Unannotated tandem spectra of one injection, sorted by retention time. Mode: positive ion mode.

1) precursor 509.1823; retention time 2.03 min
89.0612:2 133.0835:8 141.0685:3 175.0182:2 177.1125:4 184.0742:8 215.1419:2 223.0515:15 327.2009:15 335.1774:3 380.0969:2 389.2006:20 397.0616:20 449.2033:4 453.1273:35 492.2278:7 492.3435:9 509.1858:100

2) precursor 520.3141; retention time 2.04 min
86.0979:5 100.1129:4 104.1071:32 124.9998:3 171.1146:5 184.0723:58 257.0562:4 283.1074:6 313.1205:37 369.1882:4 433.1540:4 447.1935:40 460.1633:5 460.2493:10 461.2451:50 502.3276:15 503.2559:100

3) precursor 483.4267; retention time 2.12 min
89.0602:21 90.0641:4 104.1070:3 133.0854:35 134.0890:13 177.1111:15 178.1152:7 184.0733:3 195.1223:3 196.1243:2 221.1394:2 239.1501:4 240.1513:2 283.1755:96 284.1790:100 465.3879:2 466.3826:59 481.8532:2

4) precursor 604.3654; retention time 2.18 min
74.0973:13 104.1101:1 119.0849:2 146.9829:2 219.1741:2 282.1505:1 325.2100:1 341.3055:5 368.1652:1 386.1696:2 485.2654:2 487.2785:7 531.2780:6 544.3223:1 544.3420:1 546.3559:15 602.4324:2 604.3630:100

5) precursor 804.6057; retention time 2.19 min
89.0592:1 133.0847:3 177.1109:2 221.1389:1 265.1646:1 309.1922:1 547.3324:1 548.3013:1 573.3548:1 591.3592:11 787.5813:2 802.0109:1 804.6078:100

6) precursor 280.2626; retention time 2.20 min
55.0577:1 57.0714:1 95.0856:1 98.9757:2 109.1029:1 121.0284:6 122.0315:5 149.0224:97 150.0259:100 175.1528:1 205.0856:5 206.0890:14 245.2262:3 263.2358:6 280.2634:9

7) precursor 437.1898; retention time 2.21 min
217.0537:1 261.0448:2 295.1947:32 303.1208:2 313.2061:14 321.0296:2 331.2166:3 336.2206:4 354.2314:1 355.2615:2 355.2870:3 373.2695:2 377.0906:2 377.1284:3 377.1980:89 384.2906:2 395.2093:21 437.1950:100

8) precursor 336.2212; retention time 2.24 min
204.1534:1 294.2451:1 295.1945:100 296.1992:3 313.2049:37 313.2299:2 331.2121:4 336.2208:4

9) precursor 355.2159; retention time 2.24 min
295.1942:100 296.1978:1 313.2049:36 331.2141:5 355.2148:8

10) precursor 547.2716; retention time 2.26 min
59.0614:2 86.0964:2 146.9807:29 147.9841:3 341.3045:9 342.3088:33 487.2819:16 488.2842:100 545.6022:2 547.2682:17

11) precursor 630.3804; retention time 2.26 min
89.0592:1 100.1112:10 119.0850:8 133.0644:2 133.0844:2 177.1122:1 235.1478:1 263.1286:3 307.1168:1 397.2018:4 411.1835:2 416.2559:3 417.2589:4 531.2766:23 548.3589:1 613.4758:1 628.3535:1 630.3798:100

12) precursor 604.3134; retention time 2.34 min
74.0981:1 104.1065:2 146.9805:6 321.2096:3 322.2140:1 341.3069:11 385.2627:1 443.2682:2 465.2337:2 487.2788:44 546.3528:100 604.3127:99

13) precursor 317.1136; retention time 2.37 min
93.0705:2 98.9775:2 102.0931:3 109.0998:3 145.1030:2 147.1134:3 189.1294:2 207.2081:2 225.2234:4 255.2212:9 256.9654:31 257.2533:6 274.9776:9 282.2504:6 299.2236:3 299.2773:5 300.2303:5 317.1159:100

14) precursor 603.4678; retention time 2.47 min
220.1738:1 262.0502:1 263.0510:1 321.1800:2 321.2094:100 339.2202:29 357.2285:1 440.3466:2 487.2753:4 525.8969:1 546.3564:4 547.3525:3 603.4672:67

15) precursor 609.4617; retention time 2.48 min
71.0737:1 86.0972:21 198.0884:2 327.2267:1 524.3668:1 538.3878:11 607.5032:1 609.4614:100

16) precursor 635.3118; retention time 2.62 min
184.0709:11 197.0739:12 436.2172:9 553.2605:100 579.2203:44 581.2357:30

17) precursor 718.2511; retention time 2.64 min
80.9472:1 184.0724:2 658.3851:2 659.2873:12 660.2919:100 718.2503:67

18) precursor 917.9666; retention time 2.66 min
184.0743:1 240.0978:1 525.1765:1 546.3502:1 581.2427:10 598.3813:1 599.8130:33 600.3148:14 608.8168:4 629.8397:1 637.3059:34 637.3417:1 648.2989:1 659.2906:2 888.4471:1 900.5972:1 915.5405:1 917.9653:100

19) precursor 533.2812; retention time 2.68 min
118.0716:1 119.0851:39 120.0883:20 121.0911:4 133.0646:8 134.0675:4 235.1496:2 236.1484:2 279.1210:1 308.1223:3 309.1241:3 398.2020:3 399.2078:4 412.1831:4 413.1894:4 473.2118:2 473.2221:1 533.2824:100

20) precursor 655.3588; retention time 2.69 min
337.0233:3 338.0272:1 393.0860:3 394.0892:2 469.1172:2 470.1203:2 525.1804:4 526.1837:12 581.2427:11 582.2465:45 636.2592:1 637.3068:5 638.3099:100 639.3167:2

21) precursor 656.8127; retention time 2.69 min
337.0239:3 393.0862:4 469.1172:2 525.1796:12 526.1847:9 527.1863:7 528.1877:7 581.2436:41 582.2467:21 583.2477:23 584.2517:31 637.3052:100 638.3073:27 639.3124:26 640.3140:92 648.2961:3 654.3303:11 656.8087:16

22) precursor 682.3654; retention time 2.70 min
337.0237:1 393.0834:1 469.1171:1 525.1776:3 579.3694:1 581.2428:13 622.3270:1 637.3057:24 682.3641:100

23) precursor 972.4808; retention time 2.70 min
525.1825:2 581.2446:14 582.2466:2 637.3069:100 638.3105:20 654.3325:24 655.3349:5 972.4856:12

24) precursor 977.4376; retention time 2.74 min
659.2897:100 659.7904:3 660.2939:18 977.4415:69

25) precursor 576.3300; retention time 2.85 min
104.1077:1 119.0853:42 133.0640:9 135.0798:2 184.0733:2 235.1493:3 237.1624:1 243.1024:2 261.1120:1 263.1273:14 295.1194:1 307.1187:4 397.2027:14 411.1815:6 517.2703:3 531.2756:100 576.3365:64

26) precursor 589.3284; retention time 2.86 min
59.0619:34 119.0853:1 472.2919:1 531.2740:1 587.4527:1 589.3303:100

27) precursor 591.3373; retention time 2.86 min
59.0623:20 60.0837:1 119.0854:7 263.1260:3 398.2054:3 447.2580:1 509.2292:2 517.2672:2 529.4601:1 531.1746:2 531.2117:4 532.2782:11 533.3736:5 559.4393:2 559.4927:2 573.4357:3 574.4075:3 591.3365:100

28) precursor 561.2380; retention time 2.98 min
104.1078:1 146.9821:1 356.3253:1 501.2969:2 502.2995:10 505.1776:1 559.4413:1 561.2393:100

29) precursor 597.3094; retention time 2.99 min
59.0625:13 269.1373:1 403.2079:1 455.1382:20 473.1453:2 493.2552:1 537.2825:12 595.4077:1 597.3099:100

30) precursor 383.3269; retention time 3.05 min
81.0693:3 109.1006:2 121.1007:3 149.1333:2 151.1503:2 225.1823:3 301.1407:31 302.1425:8 322.9866:4 323.2270:29 323.2938:9 333.2808:2 341.0055:2 341.2371:18 351.2921:6 365.3189:2 369.2963:2 383.3291:100

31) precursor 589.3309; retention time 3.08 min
59.0619:43 119.0838:2 259.1686:1 309.2039:16 337.2357:1 489.3138:1 529.1885:1 547.2186:1 587.5204:2 589.3260:100

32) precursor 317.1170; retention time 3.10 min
98.9718:2 100.0870:7 154.9362:3 187.0926:6 197.0481:5 256.9677:59 274.9779:7 300.2615:8 317.1133:100

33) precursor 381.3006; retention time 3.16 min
95.0829:1 121.1008:2 142.0762:1 184.0703:1 196.1254:1 215.1018:1 260.9649:1 321.2775:2 323.2276:20 323.2570:1 341.2367:8 345.3071:2 349.2745:1 349.3096:4 359.2502:1 363.3276:7 381.2993:100

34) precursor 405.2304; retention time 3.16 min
59.0639:1 120.9641:2 323.2264:75 326.8804:2 327.2866:3 341.2362:38 345.2035:2 345.2187:7 345.2413:2 345.3058:2 359.2422:3 364.2566:5 382.2639:5 387.0517:3 405.2281:100

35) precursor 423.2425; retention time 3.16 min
124.9894:6 125.0951:6 170.9939:17 185.0092:14 195.1177:11 215.0532:16 323.2253:24 324.2253:17 341.2001:98 359.2088:28 363.2164:78 365.1054:10 373.3175:8 382.2259:46 382.2689:16 391.3244:100 405.2610:16 423.2472:76

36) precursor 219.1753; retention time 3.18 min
91.0525:3 98.9752:28 105.0681:3 116.9848:2 117.0716:2 119.0861:7 121.0995:3 129.0689:2 131.0838:3 133.1005:6 145.1002:4 158.9952:2 159.0320:11 161.1313:3 170.1083:3 177.0437:2 203.1426:32 219.1738:100

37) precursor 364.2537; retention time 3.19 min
57.0710:2 71.0874:3 81.0694:2 95.0853:2 96.0877:2 149.0292:2 255.2556:6 273.2695:3 322.2028:2 323.2249:100 327.2892:4 328.2949:3 329.2519:3 329.2952:31 341.2357:29 347.3048:21 359.2441:6 364.2587:7

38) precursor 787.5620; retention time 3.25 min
184.0731:4 309.2094:17 327.2215:6 383.2476:8 401.2561:6 443.2691:79 461.2769:2 475.2946:2 503.1957:4 635.4935:9 653.4977:8 667.5202:7 695.5144:7 705.4693:5 709.4697:2 727.4598:10 727.5406:33 787.5621:100

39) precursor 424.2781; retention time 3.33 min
222.1258:1 237.1484:4 239.1483:1 265.1405:1 322.1898:1 323.2259:100 341.2362:36 359.2455:3 364.2190:1 364.2500:3 383.2456:4 383.2856:2 392.3325:1 401.2599:1 407.3419:2 424.2839:10

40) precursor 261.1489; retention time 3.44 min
98.9758:100 99.9787:29 102.9689:7 116.9844:12 137.0936:8 140.0012:44 141.0080:15 158.0152:5 158.9969:23 159.0328:29 159.9986:14 160.0358:56 177.0027:22 178.0088:19

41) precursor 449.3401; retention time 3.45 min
59.0622:100 184.0715:9 345.0212:16

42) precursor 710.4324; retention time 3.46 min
74.0960:6 184.0729:1 637.3438:9 692.6446:3 710.4331:100

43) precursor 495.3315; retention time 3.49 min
59.0639:1 374.9345:3 413.2657:32 435.2454:1 435.3751:7 463.3777:4 477.3917:3 495.3306:100

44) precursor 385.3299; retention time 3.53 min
55.0583:2 57.0714:3 88.1166:1 135.1161:2 147.1165:1 156.9640:2 267.2713:4 367.3378:2 368.3691:2 385.3333:100

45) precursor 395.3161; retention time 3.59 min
69.0755:2 89.0586:2 95.0836:1 123.1145:1 151.0302:1 301.2376:1 335.2542:3 335.2910:3 345.3010:3 359.3335:2 363.2855:2 363.3258:4 377.2706:1 377.2912:2 377.3387:7 378.3249:1 378.3419:2 395.3131:100

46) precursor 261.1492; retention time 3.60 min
54.9844:2 98.9743:100 99.9790:57 116.9855:4 140.0004:11 141.0092:17 141.0427:14 159.0303:25 160.0350:19 177.0434:9 177.0556:6 200.0605:12 201.0235:13 201.0652:13

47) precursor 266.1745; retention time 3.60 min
65.0406:1 98.9828:5 107.9636:4 122.0267:7 149.0224:77 150.0250:72 150.0460:5 160.1198:8 168.1389:5 192.0700:2 207.1475:2 224.0911:9 266.1720:100

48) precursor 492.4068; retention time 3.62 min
57.0723:5 86.0962:4 100.1104:9 101.1158:7 102.0904:9 102.1271:92 147.1138:4 163.0115:10 166.0592:2 251.0451:32 267.0402:3 307.1087:41 363.1711:97 414.8046:6 419.2289:78 474.3549:13 475.3006:100

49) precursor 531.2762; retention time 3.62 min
91.0562:2 119.0852:50 133.0630:14 211.0915:1 229.1208:1 231.0979:1 235.1470:3 237.1627:1 243.1104:6 251.1448:1 253.1482:1 307.1168:3 351.2578:1 369.2724:4 397.1993:6 411.1800:6 471.1881:2 531.2761:100

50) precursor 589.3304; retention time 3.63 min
59.0622:18 59.0884:1 499.1285:3 509.7885:3 529.4067:1 530.3245:5 589.3268:100

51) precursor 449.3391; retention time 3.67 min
59.0615:100 59.0877:2 121.1008:2 184.0712:2 389.3512:3 417.3316:16 431.3419:6 431.3903:3

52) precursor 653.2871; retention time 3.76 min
262.9787:1 273.0326:1 329.0952:1 353.0029:1 409.0648:3 413.2656:1 485.0943:2 524.2064:1 541.1589:16 580.2657:1 593.3597:1 595.3117:1 597.2234:30 636.3308:10 653.2841:100

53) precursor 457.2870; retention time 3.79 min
155.0285:2 173.0426:6 183.1380:3 285.1705:13 289.0994:17 323.2255:42 337.2409:19 341.2394:12 345.1592:17 355.2530:4 359.2457:4 397.2950:43 398.8416:6 401.2257:76 408.3521:10 415.2956:13 416.2747:8 457.2840:100

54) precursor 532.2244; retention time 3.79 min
119.0860:7 133.0650:1 147.0195:11 147.1156:3 159.0199:1 165.0290:3 210.9899:5 223.0508:2 229.0034:3 305.0335:6 361.0947:8 417.1584:67 473.2673:3 497.3815:4 532.2236:100

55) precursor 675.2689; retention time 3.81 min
184.0722:3 397.2893:1 397.3049:1 407.1448:3 555.2494:2 675.2662:100

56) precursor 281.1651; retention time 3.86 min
57.0702:1 65.0408:1 100.9781:1 121.0277:4 122.0288:7 123.0358:4 149.0220:63 150.0258:92 151.0275:100 159.0269:2 161.0373:5 180.9790:3 206.0895:6 207.0905:11 221.1393:3 239.1516:2 281.1634:22

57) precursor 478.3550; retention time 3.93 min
88.0758:20 88.1121:100 436.1744:2 446.3700:1 478.3558:22

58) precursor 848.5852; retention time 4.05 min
184.0726:19 665.5157:1 740.4899:1 789.4705:1 789.5040:2 812.5618:1 830.5744:37 848.5842:100

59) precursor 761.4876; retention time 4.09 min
163.1118:1 179.1073:4 184.0743:5 219.1740:100 520.2112:2 576.2727:2 632.3329:3 688.3975:5 743.5488:13 744.4598:8 759.0472:3 761.4887:98

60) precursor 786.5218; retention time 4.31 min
59.0623:6 184.0722:50 193.1201:1 207.9984:1 601.5368:1 603.4247:1 623.2419:1 708.8049:2 724.9018:2 726.4282:1 743.1864:2 766.4601:1 768.5562:100 783.9656:3 786.5195:90

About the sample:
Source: Ovis aries
This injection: treatment: gestational BPA; dose: medium; material: plasma
Study: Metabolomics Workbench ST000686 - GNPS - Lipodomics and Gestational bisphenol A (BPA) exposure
